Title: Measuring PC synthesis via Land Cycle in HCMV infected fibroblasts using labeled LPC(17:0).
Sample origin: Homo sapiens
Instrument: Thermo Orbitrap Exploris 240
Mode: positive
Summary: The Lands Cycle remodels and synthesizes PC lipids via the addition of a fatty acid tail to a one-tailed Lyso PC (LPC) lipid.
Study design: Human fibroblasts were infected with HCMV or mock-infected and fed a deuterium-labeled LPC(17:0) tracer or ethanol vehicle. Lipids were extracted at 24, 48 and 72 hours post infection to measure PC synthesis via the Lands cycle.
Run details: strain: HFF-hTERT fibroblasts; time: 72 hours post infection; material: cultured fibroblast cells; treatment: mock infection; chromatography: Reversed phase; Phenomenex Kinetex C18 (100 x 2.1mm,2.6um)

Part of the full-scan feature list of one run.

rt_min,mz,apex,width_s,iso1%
14.18,1277.8539,1.0e5,4,89
14.18,1276.8527,5.7e4,3,-
14.19,1278.3535,6.7e4,4,139
14.22,990.9410,6.4e4,9,90
14.29,1016.9576,5.6e4,6,58
14.35,647.5223,1.3e5,587,-
14.35,811.7581,5.2e4,5,-
14.36,751.5620,5.9e4,8,-
14.53,1281.0528,7.6e4,5,103
14.54,369.3516,7.4e4,4,-
14.55,866.8691,8.3e4,5,61
14.55,1389.8818,7.0e4,3,105
14.56,787.7304,7.7e4,4,49
14.56,531.4623,6.4e4,78,-
14.65,1425.8914,5.8e4,4,149
15.04,1575.9286,8.1e4,4,-
15.13,507.3655,7.7e4,12,-
15.20,1331.2501,1.5e5,4,132
15.20,1415.3448,7.1e4,3,-
15.22,988.9235,8.6e4,6,-
15.22,1648.4477,5.7e4,3,110
15.22,1116.9109,5.2e4,13,-
15.27,429.1455,5.3e4,216,-
15.29,806.8691,6.5e4,5,-
15.59,349.2589,5.1e4,47,-
15.61,834.9003,7.9e4,6,71
15.61,1400.3172,7.5e4,4,33
15.80,933.8668,5.6e4,8,-
15.88,932.8640,8.1e4,6,-
15.94,862.9318,5.9e4,5,62
16.00,517.4466,9.3e4,301,-
16.04,1073.1317,5.4e4,4,-
16.13,741.6801,5.2e4,6,-
16.47,901.7255,6.1e4,5,-
16.47,596.3581,5.4e4,8,-
16.51,984.8939,2.0e5,6,-
16.51,961.8985,1.3e5,5,-
16.51,983.8822,1.3e5,14,-
16.51,987.9137,1.2e5,5,-
16.51,783.7270,1.0e5,9,-
